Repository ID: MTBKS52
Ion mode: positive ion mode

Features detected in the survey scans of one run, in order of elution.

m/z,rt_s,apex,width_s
524.483,875,1.4e1,4
114.021,875,1.1e1,8
522.459,875,1.5e1,5
314.268,875,1.0e1,6
291.879,875,8.1e0,3
541.158,876,3.5e1,9
142.993,876,2.5e1,8
616.532,876,1.6e1,8
290.602,876,1.5e1,4
466.240,876,3.5e1,7
673.603,876,7.1e0,4
186.979,877,3.4e1,11
110.024,877,1.3e1,9
182.192,877,8.1e0,4
704.660,877,7.1e0,5
256.260,878,4.9e1,6
101.078,878,2.6e1,9
551.498,878,1.0e1,3
561.491,878,8.1e0,4
536.159,878,7.1e0,4
286.895,879,1.0e1,6
582.555,879,1.6e1,5
588.522,879,1.5e1,4
548.495,879,1.4e1,6
686.606,879,1.0e1,3
140.998,880,4.5e1,16
568.533,880,1.7e1,6
508.262,880,8.1e0,6
670.601,880,7.1e0,3
637.261,880,4.9e1,5
448.231,880,4.4e1,3
534.480,881,2.3e1,3
241.878,881,1.4e1,5
113.973,881,1.1e1,6
514.499,881,9.4e0,4
246.876,881,9.1e0,3
145.960,881,2.8e1,5
478.399,881,1.2e1,5
223.986,882,2.7e1,3
552.510,882,2.4e1,2
542.150,882,1.2e1,4
512.496,882,1.2e1,3
609.609,882,1.0e1,4
149.028,882,8.1e0,6
541.166,882,4.9e1,12
608.570,882,3.1e1,5
492.426,882,1.9e1,6
142.999,882,1.5e1,3
685.090,882,1.2e1,6
100.963,882,9.5e0,6
454.426,882,9.1e0,4
506.240,883,2.2e1,5
632.579,883,1.8e1,6
588.508,883,1.7e1,7
518.442,883,1.3e1,3
101.015,883,1.1e1,7
141.001,883,5.3e1,10
646.576,883,2.1e1,3
509.456,883,1.4e1,6
605.570,883,1.3e1,3
516.417,883,1.0e1,9
182.963,884,3.7e1,10
579.525,884,1.1e1,5
633.571,884,1.0e1,4
311.249,884,6.0e1,18
313.259,884,5.8e1,4
592.550,884,2.3e1,5
145.958,884,2.1e1,3
508.451,884,1.6e1,7
485.258,884,1.6e1,4
110.021,884,1.4e1,6
138.987,884,1.0e1,4
117.965,884,1.0e1,7
490.403,884,8.0e0,6
548.484,885,2.2e1,5
566.528,885,2.1e1,2
524.476,885,1.7e1,5
582.559,885,1.6e1,4
142.991,885,1.5e1,3
291.607,885,8.6e0,5
538.498,885,2.3e1,6
466.419,885,1.4e1,7
141.985,886,3.9e1,2
483.239,886,1.6e1,4
165.988,886,2.5e1,3
618.556,886,1.7e1,6
512.488,886,1.7e1,6
638.616,886,1.0e1,5
536.161,886,9.1e0,6
494.449,887,2.6e1,9
302.966,887,2.4e1,4
291.882,887,7.1e0,4
140.997,887,5.1e1,4
550.497,887,2.5e1,3
536.493,887,2.5e1,9
622.615,887,1.9e1,3
270.089,888,4.6e1,9
602.519,888,2.3e1,7
522.473,888,2.2e1,9
566.539,888,2.1e1,3
616.531,888,1.5e1,6
628.541,888,1.1e1,5
608.560,888,2.4e1,4
482.447,888,2.3e1,12
492.417,888,1.9e1,4
650.621,888,1.5e1,11
621.556,888,1.3e1,4
457.292,888,1.2e1,4
607.130,888,7.5e0,5
182.964,889,3.8e1,4
590.515,889,3.0e1,5
546.474,889,2.4e1,7
604.549,889,1.9e1,3
518.441,889,1.8e1,5
527.211,889,1.6e1,6
454.415,889,1.4e1,5
480.431,889,1.9e1,6
113.969,889,1.4e1,5
369.246,889,1.1e1,4
467.250,890,2.8e1,13
223.989,890,2.5e1,4
678.667,890,1.0e1,4
490.416,890,1.0e1,5
182.189,890,8.1e0,6
592.546,890,2.5e1,4
524.488,890,2.3e1,5
245.874,891,3.3e1,3
145.954,891,3.1e1,5
632.564,891,2.2e1,12
241.879,891,2.0e1,5
101.015,891,1.5e1,3
555.521,891,1.3e1,3
687.062,891,1.0e1,7
541.172,891,4.8e1,9
311.249,891,4.7e1,10
540.512,891,2.3e1,5
607.541,891,1.5e1,4
156.992,891,1.3e1,6
314.262,892,1.9e1,5
634.575,892,1.7e1,4
413.262,892,1.2e1,5
704.637,892,1.1e1,4
138.986,892,1.7e1,9
495.450,892,1.5e1,4
271.087,893,1.6e1,5
600.517,893,1.1e1,3
867.497,893,8.4e0,4
103.962,893,8.1e0,4
520.457,894,2.7e1,12
544.447,894,1.6e1,7
547.462,894,1.4e1,5
549.484,894,1.3e1,4
478.417,894,1.1e1,3
508.452,894,3.1e1,8
142.996,894,2.5e1,8
648.609,894,2.0e1,7
607.575,894,1.8e1,4
125.975,894,6.4e0,6
512.487,895,2.5e1,6
676.608,895,1.7e1,6
650.607,895,1.9e1,8
609.601,895,1.3e1,2
548.481,896,3.3e1,4
674.602,896,1.8e1,8
523.477,896,1.5e1,6
258.903,896,1.2e1,3
102.132,896,7.1e0,5
554.535,896,2.6e1,6
241.884,896,2.1e1,7
117.963,896,2.0e1,7
113.966,896,1.0e1,7
639.604,896,9.8e0,4
534.464,897,3.2e1,14
522.468,897,3.1e1,5
101.017,897,1.9e1,5
639.078,897,1.8e1,3
524.479,897,2.7e1,4
101.973,897,1.0e1,6
539.156,898,4.2e1,4
284.903,898,4.2e1,8
144.987,898,3.2e1,4
496.461,898,3.1e1,6
562.498,898,2.6e1,4
569.543,898,1.5e1,4
485.261,898,2.3e1,14
537.490,898,2.0e1,16
524.487,899,3.5e1,7
302.967,899,2.5e1,4
624.602,899,2.2e1,4
495.452,899,1.7e1,3
633.584,899,1.6e1,4
621.569,899,1.6e1,7
470.438,899,1.2e1,4
580.541,899,3.7e1,6
642.443,899,2.0e1,4
466.413,899,1.8e1,6
530.436,899,1.2e1,6
645.563,899,1.1e1,4
595.558,900,2.0e1,7
630.557,900,1.9e1,3
558.454,900,1.5e1,4
137.965,900,1.3e1,7
544.176,900,7.1e0,4
115.968,900,4.4e1,5
534.471,900,3.4e1,6
532.459,900,2.6e1,4
542.523,900,1.6e1,3
354.915,900,8.1e0,5
518.446,901,2.7e1,9
521.457,901,1.8e1,5
927.161,901,1.3e1,5
185.991,901,1.3e1,10
670.563,901,1.2e1,4
223.988,901,4.1e1,11
165.991,901,3.4e1,12
543.167,901,2.6e1,4
602.528,901,2.4e1,7
614.529,901,2.4e1,6
686.615,901,1.5e1,6
690.650,901,1.2e1,4
546.474,902,2.1e1,6
576.519,902,2.7e1,6
638.614,902,2.6e1,4
650.618,902,2.2e1,4
427.267,902,8.1e0,5
651.604,903,1.7e1,5
572.482,903,1.6e1,3
145.958,903,5.0e1,13
510.465,903,3.9e1,5
559.352,903,3.4e1,9
630.549,903,2.5e1,3
560.475,903,2.4e1,5
575.502,903,2.1e1,7
593.537,903,2.0e1,5
100.965,903,1.9e1,8
661.568,903,1.3e1,7
562.504,904,4.1e1,7
566.529,904,3.8e1,20
592.548,904,3.7e1,5
594.555,904,3.7e1,5
506.443,904,3.2e1,8
156.993,904,2.0e1,9
632.569,904,3.0e1,5
622.593,904,3.0e1,11
498.466,904,2.4e1,11
672.600,904,2.1e1,4
605.546,904,2.0e1,10
484.455,904,2.0e1,7
101.971,904,1.4e1,5
113.971,904,1.3e1,5
665.628,904,1.2e1,4
493.424,904,1.1e1,8
568.546,905,3.1e1,5
499.487,905,1.5e1,4
927.176,905,1.4e1,7
548.485,905,3.3e1,5
564.517,905,3.1e1,5
138.981,905,2.8e1,11
543.168,905,2.5e1,8
593.553,905,2.0e1,8
100.958,905,1.7e1,9
778.499,905,8.1e0,6
541.168,906,5.6e1,7
522.472,906,4.2e1,10
618.541,906,3.6e1,3
554.529,906,2.7e1,9
146.986,906,2.1e1,6
518.442,906,2.0e1,6
579.531,906,1.8e1,5
441.279,906,7.1e0,6
550.508,906,4.3e1,8
284.904,906,4.2e1,11
554.409,906,3.2e1,5
532.452,906,2.4e1,6
480.426,906,1.9e1,8
541.517,906,1.7e1,4
519.455,906,1.2e1,4
464.399,906,9.1e0,5
165.994,907,4.7e1,4
590.533,907,4.2e1,9
594.546,907,3.7e1,6
520.457,907,3.2e1,11
634.578,907,3.1e1,11
560.488,907,2.9e1,3
625.599,907,1.2e1,5
500.498,907,1.1e1,6
354.922,907,1.0e1,8
541.176,907,5.1e1,22
144.987,907,4.7e1,10
508.239,907,3.7e1,2
604.541,907,3.6e1,4
606.566,907,3.3e1,10
573.495,907,2.0e1,4
591.525,907,1.9e1,4
663.618,907,1.7e1,4
223.988,908,3.9e1,11
524.483,908,3.6e1,5
648.598,908,2.9e1,3
482.437,908,2.8e1,4
543.177,908,2.7e1,7
676.629,908,2.2e1,4
110.023,908,2.2e1,27
583.570,908,1.9e1,4
587.495,908,1.2e1,5
643.077,908,9.1e0,4
639.098,909,1.5e1,5
115.971,909,5.8e1,45
608.565,909,4.1e1,8
512.484,909,3.2e1,4
496.453,909,2.9e1,9
480.438,909,2.2e1,3
525.490,909,2.0e1,6
165.992,910,4.5e1,12
548.489,910,4.4e1,6
142.993,910,4.2e1,25
609.578,910,2.8e1,5
574.496,910,2.7e1,5
495.456,910,1.2e1,4
314.265,910,3.4e1,7
485.262,910,2.2e1,6
660.578,910,2.0e1,5
527.504,910,1.6e1,7
101.967,910,1.0e1,4
284.900,911,4.7e1,6
523.470,911,2.2e1,5
567.524,911,2.1e1,2
256.912,911,2.1e1,5
554.395,911,2.0e1,3
581.542,911,1.4e1,4
149.029,911,1.1e1,6
536.482,911,5.5e1,21
515.332,911,4.8e1,6
622.583,911,4.6e1,7
588.519,911,3.3e1,4
114.020,911,2.8e1,25
672.591,911,2.5e1,5
518.430,911,2.0e1,6
113.519,911,1.5e1,5
154.976,911,1.4e1,8
102.512,911,1.4e1,12
712.636,911,1.2e1,8
101.513,912,4.5e1,34
117.966,912,3.1e1,10
588.504,912,2.9e1,9
535.481,912,1.8e1,6
111.284,912,9.1e0,5
620.572,912,3.5e1,10
498.469,912,2.9e1,6
467.252,912,2.9e1,9
482.448,912,2.6e1,4
524.490,913,5.4e1,5
494.440,913,3.4e1,2
638.607,913,3.0e1,8
537.496,913,2.6e1,4
641.076,913,1.1e1,5
687.077,913,7.1e0,5
144.988,913,5.3e1,4
632.569,913,3.8e1,5
512.491,913,3.0e1,5
551.503,913,2.8e1,8
138.984,913,2.6e1,3
125.976,913,2.1e1,6
637.587,913,2.0e1,5
582.213,913,1.5e1,4
526.499,914,3.7e1,16
546.471,914,3.2e1,11
136.024,914,1.3e1,4
508.246,914,5.1e1,11
564.511,914,4.8e1,13
548.479,914,4.5e1,9
794.521,914,3.1e1,13
598.440,914,3.0e1,4
453.762,914,2.5e1,6
484.466,914,1.9e1,5
302.973,914,1.7e1,5
541.516,914,1.6e1,6
533.465,914,1.3e1,7
550.500,915,5.0e1,8
538.497,915,4.8e1,5
578.524,915,4.6e1,13
644.564,915,2.5e1,9
661.591,915,2.3e1,4
100.017,915,5.8e1,41
624.595,915,3.4e1,8
534.468,915,3.4e1,4
595.567,915,2.4e1,5
659.586,915,2.2e1,2
449.249,915,1.9e1,3
111.467,915,9.8e0,4
636.595,916,4.1e1,10
646.589,916,3.9e1,2
529.217,916,2.9e1,5
593.539,916,2.8e1,6
621.580,916,2.1e1,7
490.407,916,1.4e1,5
537.489,916,2.7e1,6
495.429,916,2.4e1,9
413.253,916,2.2e1,7
676.603,916,2.1e1,3
124.969,916,1.4e1,3
